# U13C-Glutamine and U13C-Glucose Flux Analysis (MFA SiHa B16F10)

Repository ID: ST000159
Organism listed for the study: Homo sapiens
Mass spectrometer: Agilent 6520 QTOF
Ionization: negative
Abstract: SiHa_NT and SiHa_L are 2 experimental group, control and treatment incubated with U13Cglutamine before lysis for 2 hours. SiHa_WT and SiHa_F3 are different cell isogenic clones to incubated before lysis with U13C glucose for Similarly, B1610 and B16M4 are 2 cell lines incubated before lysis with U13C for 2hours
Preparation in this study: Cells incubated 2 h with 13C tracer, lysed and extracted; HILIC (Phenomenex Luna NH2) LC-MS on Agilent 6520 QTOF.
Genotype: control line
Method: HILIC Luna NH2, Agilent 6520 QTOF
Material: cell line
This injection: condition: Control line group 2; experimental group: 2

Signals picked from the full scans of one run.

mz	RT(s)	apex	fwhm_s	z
242.176	137	5.1e3	22	1
186.973	138	5.0e3	30	-
157.123	139	4.1e3	31	1
389.294	140	6.2e3	29	1
283.263	141	9.2e3	22	1
255.232	141	7.3e3	29	-
205.159	141	6.8e3	28	-
343.170	142	3.9e3	28	-
417.321	143	1.3e4	22	1
178.086	143	5.8e3	23	-
473.217	144	2.7e4	28	1
445.186	146	5.0e4	27	-
59.015	148	1.6e4	36	-
336.326	148	3.7e3	12	1
446.189	149	1.4e4	27	1
599.231	149	5.8e3	19	1
677.547	150	3.8e3	18	1
641.572	151	7.6e3	13	1
701.588	151	5.1e3	13	1
239.059	152	1.5e4	11	1
165.041	152	1.4e4	11	1
223.035	152	1.3e4	6	-
313.078	152	1.2e4	11	1
285.098	152	6.7e3	18	1
551.344	152	4.8e3	11	1
405.156	153	2.3e4	13	1
211.079	153	9.8e3	10	-
441.133	153	6.1e3	16	1
465.164	153	4.6e3	9	1
93.035	153	4.3e3	11	-
331.267	154	5.7e3	27	1
233.154	154	5.3e3	10	1
271.099	155	1.0e4	13	1
235.181	155	3.9e3	12	-
391.288	157	9.7e3	28	1
996.011	158	1.1e4	21	1
966.996	158	1.0e4	19	-
965.999	158	6.4e3	21	-
417.073	158	5.2e3	13	1
554.345	159	6.7e3	15	1
580.360	159	5.7e3	14	1
583.370	159	4.5e3	14	1
582.367	159	4.4e3	14	-
557.352	161	4.4e3	13	-
736.136	163	4.9e3	13	1
388.154	166	2.6e4	16	1
215.032	169	9.3e3	83	-
666.059	171	8.0e3	15	1
217.036	172	3.6e3	89	-
473.281	179	8.8e3	16	1
734.552	179	4.3e3	23	-
865.502	180	1.1e4	17	1
867.515	180	6.5e3	17	1
321.210	181	6.0e3	15	-
421.226	182	4.5e4	15	1
367.104	182	9.9e3	76	-
437.258	182	8.2e3	16	1
733.549	182	8.1e3	20	-
337.205	183	4.0e3	13	1
760.568	184	6.2e3	21	-
409.228	184	5.5e3	15	1
381.229	185	4.8e3	8	-
307.194	186	6.2e3	15	-
465.303	187	3.2e4	16	1
293.178	187	2.2e4	15	1
353.204	187	4.2e3	18	-
759.565	188	1.3e4	21	-
279.162	188	6.8e3	16	1
369.120	188	5.7e3	89	-
309.174	189	4.6e3	16	-
822.532	189	3.6e3	20	-
819.517	191	9.6e3	19	1
464.311	191	4.4e3	20	-
478.294	193	5.4e3	19	1
339.199	194	5.4e4	16	1
265.147	194	4.2e4	16	1
500.277	194	7.3e3	19	1
436.282	194	6.1e3	18	-
492.344	195	6.1e3	19	1
747.562	196	6.3e3	23	-
325.184	197	1.6e5	15	1
480.308	197	6.2e3	18	1
183.012	198	5.8e3	19	1
311.168	200	1.3e5	16	1
297.152	204	4.9e4	16	1
527.357	206	3.7e3	15	-
373.125	207	7.9e4	86	-
341.268	207	3.9e3	20	1
221.052	208	4.9e4	112	-
223.050	209	1.7e4	112	-
345.129	209	3.6e3	58	-
374.138	210	1.4e4	93	-
559.208	210	6.5e3	91	-
761.580	211	4.6e4	26	1
209.084	211	6.7e3	16	1
313.236	212	3.6e3	14	1
616.470	213	7.6e3	26	1
371.149	214	4.0e3	44	-
776.584	215	9.3e3	22	1
289.051	215	8.9e3	115	-
687.543	215	5.5e3	26	1
719.485	215	4.5e3	19	-
764.570	216	6.2e3	35	1
513.320	216	5.9e3	18	-
745.503	216	3.8e3	22	1
329.246	217	3.6e3	17	-
372.127	219	2.4e4	85	-
113.024	219	3.9e3	79	-
327.233	221	1.1e4	20	1
832.654	224	9.4e3	24	1
212.088	224	4.9e3	60	1
468.333	224	3.7e3	24	-
283.264	225	2.1e5	20	1
469.346	225	2.3e4	21	1
417.072	225	1.1e4	4	-
281.248	226	5.2e4	19	1
241.072	226	5.3e3	20	1
269.247	227	7.6e3	17	1
279.232	227	6.5e3	21	1
187.006	228	2.1e4	16	1
467.324	228	8.6e3	23	-
442.319	230	4.3e3	21	-
351.220	231	5.3e3	20	1
261.253	231	3.7e3	17	1
255.233	232	2.7e5	20	1
750.528	232	3.1e4	24	1
755.543	232	6.9e3	24	-
756.547	232	6.3e3	22	-
759.556	232	4.1e3	25	1
747.518	233	3.5e4	23	1
776.552	233	1.3e4	23	1
283.163	233	9.8e3	43	-
441.315	234	2.3e4	22	-
773.534	234	1.5e4	24	1
227.099	234	4.5e3	57	-
753.537	235	1.9e4	24	1
241.217	235	8.5e3	21	1
297.244	235	6.4e3	27	1
779.556	235	4.9e3	28	1
757.550	235	4.5e3	26	-
758.554	235	4.2e3	24	-
721.501	236	1.4e4	45	1
253.217	236	1.4e4	21	1
317.173	237	3.5e4	49	-
724.511	238	3.7e3	31	-
371.152	238	3.7e3	12	-
736.498	241	3.6e3	38	-
130.087	242	7.3e5	53	-
316.171	242	4.6e5	48	-
227.201	242	1.3e4	24	1
318.178	242	1.2e4	47	-
380.159	242	1.1e4	81	-
342.160	242	4.9e3	67	-
181.071	243	2.7e4	85	1
315.167	244	2.7e4	47	-
705.507	244	7.1e3	24	-
131.090	245	5.3e4	52	-
375.140	245	3.1e4	89	-
377.146	245	9.0e3	79	-
310.150	247	3.2e4	57	-
89.041	247	1.2e4	90	-
157.036	247	5.5e3	40	-
285.105	247	3.9e3	14	-
381.159	248	2.3e4	82	-
187.090	248	2.0e4	77	-
379.145	249	2.0e5	79	-
378.146	249	6.9e4	80	-
74.025	249	1.2e4	67	-
100.031	249	6.3e3	84	-
132.092	249	5.4e3	51	-
110.045	249	4.7e3	53	-
707.520	249	4.1e3	27	1
763.530	249	3.8e3	5	-
185.076	250	2.2e5	56	-
92.035	251	7.1e4	66	-
243.063	251	6.6e3	54	1
118.041	252	4.1e4	89	-
883.534	252	1.7e4	20	1
269.211	252	7.5e3	26	1
61.021	253	3.0e4	76	-
167.065	253	2.5e4	56	-
123.048	254	3.6e4	61	-
564.229	254	8.6e3	71	-
857.518	255	1.1e4	21	1
860.531	255	7.7e3	22	-
154.062	255	6.1e3	57	-
565.228	256	2.0e4	72	-
105.038	256	1.5e4	67	-
869.556	256	4.7e3	22	-
149.054	257	1.5e4	67	-
136.051	257	7.9e3	62	-
184.072	258	1.3e4	55	-
909.551	259	6.0e3	27	1
720.496	260	2.0e4	25	-
88.041	260	5.0e3	92	-
833.519	260	3.8e3	22	1
859.532	262	6.1e3	27	-
302.155	263	2.2e5	43	-
304.161	263	5.4e3	45	-
301.151	264	1.4e4	43	-
